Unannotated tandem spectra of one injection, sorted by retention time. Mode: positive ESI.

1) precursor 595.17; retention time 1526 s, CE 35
433.05[100]
434.05[17]

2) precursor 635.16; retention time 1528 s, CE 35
411.05[3]
455.04[31]
456.01[7]
470.95[6]
473.06[100]
474.09[23]
553.94[3]
573.10[5]
589.18[3]
591.12[18]
592.10[5]
617.04[45]
618.07[13]

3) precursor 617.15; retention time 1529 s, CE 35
410.93[3]
411.09[3]
437.10[3]
452.10[3]
453.01[6]
454.14[2]
454.97[100]
456.00[24]
558.60[5]
558.99[3]
573.09[9]
574.18[4]
599.04[4]

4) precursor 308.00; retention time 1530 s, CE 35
174.94[15]
176.91[3]
177.07[3]
179.81[2]
180.09[3]
201.84[36]
202.90[2]
207.94[8]
208.96[15]
215.94[6]
222.73[3]
222.91[3]
237.95[3]
240.05[2]
243.92[94]
244.96[25]
246.00[2]
265.83[69]
266.86[7]
279.91[100]
280.90[10]
281.93[4]

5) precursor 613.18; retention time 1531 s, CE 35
433.08[11]
450.97[100]
452.04[19]
594.88[16]

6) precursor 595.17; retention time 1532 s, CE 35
433.05[100]
434.07[20]

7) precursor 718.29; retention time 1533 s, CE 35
216.80[3]
217.09[5]
251.09[8]
279.05[11]
291.09[12]
309.15[3]
311.14[69]
311.86[8]
312.07[8]
313.09[5]
323.08[68]
324.00[8]
325.05[5]
331.05[4]
341.00[99]
341.73[8]
341.98[11]
343.08[4]
358.79[30]
359.78[4]
490.98[4]
503.03[11]
504.18[3]
520.79[100]
521.84[12]
558.94[4]
676.21[4]
686.22[6]

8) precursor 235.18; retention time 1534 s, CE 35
85.92[100]
86.97[7]

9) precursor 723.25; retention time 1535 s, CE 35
351.06[4]
381.09[15]
382.09[3]
383.08[10]
383.99[2]
543.10[54]
544.01[13]
544.20[13]
545.06[100]
546.09[25]
547.06[5]
561.15[21]
562.12[5]
562.34[5]
590.78[3]
593.06[2]
593.23[2]
603.13[2]
663.34[2]

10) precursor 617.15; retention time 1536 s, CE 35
410.95[2]
437.03[3]
452.91[2]
454.06[2]
455.04[100]
456.04[20]
558.46[4]
558.70[5]
573.12[8]
574.18[3]
598.91[3]
599.13[2]

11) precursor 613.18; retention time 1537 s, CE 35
399.19[3]
433.09[13]
450.22[3]
451.08[100]
452.00[16]
594.88[20]

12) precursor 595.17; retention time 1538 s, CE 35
433.04[100]
433.98[19]

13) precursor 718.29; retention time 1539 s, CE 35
216.91[7]
250.92[4]
279.09[6]
291.04[6]
311.04[71]
311.98[6]
312.17[7]
312.99[4]
323.10[56]
324.06[7]
341.00[83]
341.71[6]
342.02[13]
358.29[4]
358.81[18]
437.10[6]
490.96[5]
503.00[4]
517.69[5]
519.89[5]
520.84[100]
521.64[11]
521.98[12]
544.06[5]
555.87[5]
558.86[6]
583.63[4]
630.01[4]

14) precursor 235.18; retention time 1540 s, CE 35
85.97[100]
86.99[6]

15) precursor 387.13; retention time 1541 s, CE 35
226.93[3]
301.07[6]
325.08[2]
343.04[100]
344.09[15]
369.03[3]

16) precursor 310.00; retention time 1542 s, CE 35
174.74[4]
174.94[5]
176.86[8]
179.95[3]
201.90[12]
202.91[6]
203.90[28]
207.99[4]
208.99[7]
209.96[7]
211.00[5]
217.90[3]
239.90[3]
243.99[30]
244.99[19]
245.99[66]
246.96[19]
265.95[3]
266.87[8]
267.87[62]
268.85[7]
280.92[15]
281.90[100]
282.83[9]
282.99[11]

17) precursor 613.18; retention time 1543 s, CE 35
398.22[2]
399.21[3]
433.06[19]
449.20[2]
450.19[4]
451.05[100]
452.02[20]
532.94[2]
594.90[45]

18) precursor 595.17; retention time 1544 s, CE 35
415.07[2]
433.04[100]
434.05[17]

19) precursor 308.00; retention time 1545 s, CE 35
166.91[2]
174.88[13]
180.02[6]
201.82[28]
202.97[3]
207.99[11]
208.98[10]
215.93[4]
222.77[4]
237.86[4]
243.90[91]
244.96[27]
245.87[3]
265.82[61]
266.74[5]
266.95[7]
279.91[100]
280.94[12]

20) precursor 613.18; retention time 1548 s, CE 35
397.21[2]
398.13[3]
398.36[2]
399.15[6]
433.02[36]
433.91[2]
449.09[4]
449.26[4]
450.22[7]
451.09[100]
452.05[19]
532.96[3]
579.17[2]
594.87[57]
595.67[2]
596.00[2]

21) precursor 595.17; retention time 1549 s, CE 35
433.06[100]
434.01[16]

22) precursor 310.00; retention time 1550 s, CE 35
174.85[4]
175.08[2]
176.91[12]
179.97[2]
201.87[14]
202.80[4]
203.86[21]
204.93[3]
208.00[7]
209.05[9]
210.03[6]
210.96[4]
239.86[5]
244.01[29]
244.98[23]
245.98[62]
246.92[18]
265.90[4]
266.84[6]
267.82[56]
268.78[5]
279.00[3]
279.95[3]
280.91[11]
281.87[100]
282.52[4]
282.92[10]
288.87[5]

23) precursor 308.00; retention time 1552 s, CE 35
174.90[14]
180.06[5]
201.92[40]
202.90[5]
207.96[10]
208.92[8]
209.80[2]
215.77[3]
216.00[3]
222.75[2]
222.95[3]
237.95[4]
239.86[2]
243.95[96]
245.00[31]
246.01[4]
248.88[2]
265.86[66]
266.87[7]
267.98[2]
279.91[100]
280.95[12]
282.00[3]
296.33[2]

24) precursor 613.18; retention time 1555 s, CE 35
319.09[3]
397.24[3]
398.21[5]
399.18[7]
433.09[51]
449.07[6]
450.19[8]
451.01[86]
452.05[16]
480.94[7]
533.03[3]
533.43[2]
579.25[5]
594.90[100]

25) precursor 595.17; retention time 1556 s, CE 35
433.05[100]
434.00[17]

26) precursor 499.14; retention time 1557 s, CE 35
144.91[4]
162.90[100]
163.90[4]
180.98[3]
306.91[7]
324.81[21]
335.99[4]
336.76[7]
336.99[7]
338.93[3]
417.03[3]
417.55[3]
418.11[2]
433.92[2]
481.00[4]

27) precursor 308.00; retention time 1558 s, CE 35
174.85[16]
176.92[3]
179.93[3]
201.91[34]
202.96[4]
207.78[4]
208.05[6]
209.04[14]
215.85[4]
220.91[2]
222.97[4]
237.72[3]
243.99[98]
245.01[24]
245.84[4]
246.03[5]
265.89[61]
266.89[9]
267.70[3]
279.91[100]
280.84[10]

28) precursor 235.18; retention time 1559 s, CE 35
85.94[100]
86.95[5]

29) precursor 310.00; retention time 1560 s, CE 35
174.91[6]
175.96[4]
176.91[10]
181.92[3]
201.90[16]
202.94[3]
203.85[19]
207.86[4]
208.04[6]
209.01[12]
210.10[6]
211.04[8]
224.86[3]
239.92[5]
243.95[41]
244.91[21]
245.94[66]
246.89[19]
252.98[3]
265.80[4]
266.89[9]
267.83[74]
268.83[6]
279.91[3]
280.93[12]
281.87[100]
282.87[19]
289.44[3]

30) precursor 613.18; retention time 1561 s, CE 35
397.21[4]
398.18[7]
399.22[10]
400.18[2]
415.00[2]
433.10[49]
448.15[2]
449.19[7]
450.15[11]
451.06[63]
452.04[10]
481.03[3]
533.00[5]
533.58[3]
579.00[3]
579.32[3]
594.91[100]

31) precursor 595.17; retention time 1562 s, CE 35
433.01[100]
434.01[17]
576.91[2]

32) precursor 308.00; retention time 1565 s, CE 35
174.91[14]
176.97[2]
179.82[2]
180.03[3]
201.81[35]
207.94[10]
209.03[14]
210.00[2]
215.82[3]
222.85[3]
237.87[5]
241.95[2]
243.95[96]
244.96[28]
245.98[6]
265.86[71]
266.76[13]
279.92[100]
280.92[12]
282.00[4]
286.86[2]
288.51[2]

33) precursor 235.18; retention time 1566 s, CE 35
85.92[100]
86.90[5]

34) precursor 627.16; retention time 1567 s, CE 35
303.00[31]
304.06[6]
464.95[100]
465.96[16]

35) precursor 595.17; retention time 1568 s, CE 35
433.00[100]
434.04[16]

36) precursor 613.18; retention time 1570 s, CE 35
397.18[3]
398.13[6]
399.18[9]
433.00[38]
448.25[2]
449.11[7]
450.08[14]
451.05[41]
452.03[7]
533.05[3]
579.15[4]
594.89[100]
595.97[3]

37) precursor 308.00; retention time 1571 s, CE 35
174.86[9]
176.95[2]
179.99[5]
201.91[40]
202.86[4]
208.00[9]
209.04[14]
215.91[3]
222.91[5]
237.81[3]
243.98[100]
245.00[30]
245.92[4]
265.89[71]
266.92[7]
279.91[98]
280.64[4]
280.96[14]

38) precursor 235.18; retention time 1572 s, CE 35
85.95[100]
86.90[5]

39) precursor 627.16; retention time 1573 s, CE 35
303.01[30]
304.01[3]
465.01[100]
465.96[10]

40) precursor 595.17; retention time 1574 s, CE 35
415.08[2]
433.09[100]
434.04[16]
576.84[3]

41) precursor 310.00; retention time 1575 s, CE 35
174.93[4]
176.86[7]
179.97[3]
181.97[3]
201.88[12]
202.91[4]
203.90[20]
207.97[5]
208.96[9]
210.04[5]
210.74[3]
210.95[4]
217.95[2]
224.99[3]
239.83[2]
243.98[29]
244.96[18]
245.92[65]
246.96[17]
265.84[3]
265.99[3]
266.87[4]
267.86[54]
268.79[5]
280.96[12]
281.95[100]
282.91[11]
288.38[2]

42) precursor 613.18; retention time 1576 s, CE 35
194.96[2]
195.17[2]
318.95[5]
397.13[5]
398.13[10]
399.24[14]
400.29[2]
433.09[43]
433.95[3]
448.08[2]
449.10[8]
450.14[14]
451.01[59]
452.04[14]
480.97[10]
491.97[3]
533.04[4]
533.47[4]
579.25[6]
593.07[2]
594.01[3]
594.88[100]
595.74[6]
596.06[4]

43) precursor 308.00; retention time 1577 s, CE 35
138.98[2]
150.90[2]
174.90[12]
176.86[3]
179.92[7]
201.86[33]
202.82[3]
208.04[11]
209.01[12]
215.92[2]
222.87[3]
237.92[4]
243.96[89]
244.98[24]
246.00[3]
260.95[2]
265.82[72]
266.73[10]
266.90[8]
279.91[100]
280.96[10]
281.88[2]
288.88[3]
289.92[3]
298.66[2]

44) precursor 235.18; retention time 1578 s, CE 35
85.96[100]
86.99[5]

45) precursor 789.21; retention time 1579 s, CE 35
318.99[80]
319.81[2]
320.18[4]
464.87[100]
465.91[6]
481.00[17]
481.80[2]
590.96[3]
624.90[2]
626.62[29]
626.85[26]
627.82[3]
642.88[17]
643.12[15]
643.89[3]
771.03[2]

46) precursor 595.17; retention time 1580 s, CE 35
415.00[2]
433.01[100]
434.00[19]
576.86[2]

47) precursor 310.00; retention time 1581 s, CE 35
168.94[3]
174.90[5]
176.91[11]
179.95[4]
181.93[13]
201.70[8]
201.93[7]
202.80[4]
203.85[22]
207.94[5]
208.96[11]
209.81[3]
210.95[4]
218.09[3]
239.90[4]
243.94[22]
244.91[23]
245.94[74]
246.95[20]
266.82[8]
267.74[61]
268.65[4]
268.83[4]
268.99[5]
280.96[15]
281.91[100]
282.88[10]
283.08[9]

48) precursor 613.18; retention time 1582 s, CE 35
397.14[5]
397.35[5]
398.23[10]
399.19[13]
400.28[2]
433.12[51]
438.05[3]
448.14[2]
449.22[9]
450.25[14]
451.04[100]
452.13[17]
480.90[2]
533.06[4]
533.59[2]
569.19[2]
579.27[5]
580.22[2]
594.00[2]
594.89[95]
595.90[3]

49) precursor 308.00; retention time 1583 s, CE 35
138.93[7]
150.95[6]
174.90[13]
180.03[6]
201.92[40]
202.93[3]
207.97[10]
209.01[11]
215.92[4]
222.85[3]
237.89[5]
244.00[100]
245.05[27]
246.05[3]
263.57[9]
265.90[52]
266.89[6]
279.92[97]
280.94[14]
289.03[4]
298.95[2]
299.10[2]

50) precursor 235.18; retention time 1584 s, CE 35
85.95[100]
86.95[7]

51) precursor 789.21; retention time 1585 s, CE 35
273.04[3]
319.00[80]
319.89[2]
464.92[100]
465.54[2]
465.92[5]
481.00[15]
482.04[4]
610.03[3]
624.94[3]
626.16[4]
626.80[27]
627.78[4]
627.98[3]
642.92[19]
644.04[4]
772.10[2]
775.24[3]

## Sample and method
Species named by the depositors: Lotus japonicus
MS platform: LTQ-FT (Thermo Fisher Scientific)
Sample: organism: Lotus japonicus; ecotype: MG-20; tissue: stem
Dataset: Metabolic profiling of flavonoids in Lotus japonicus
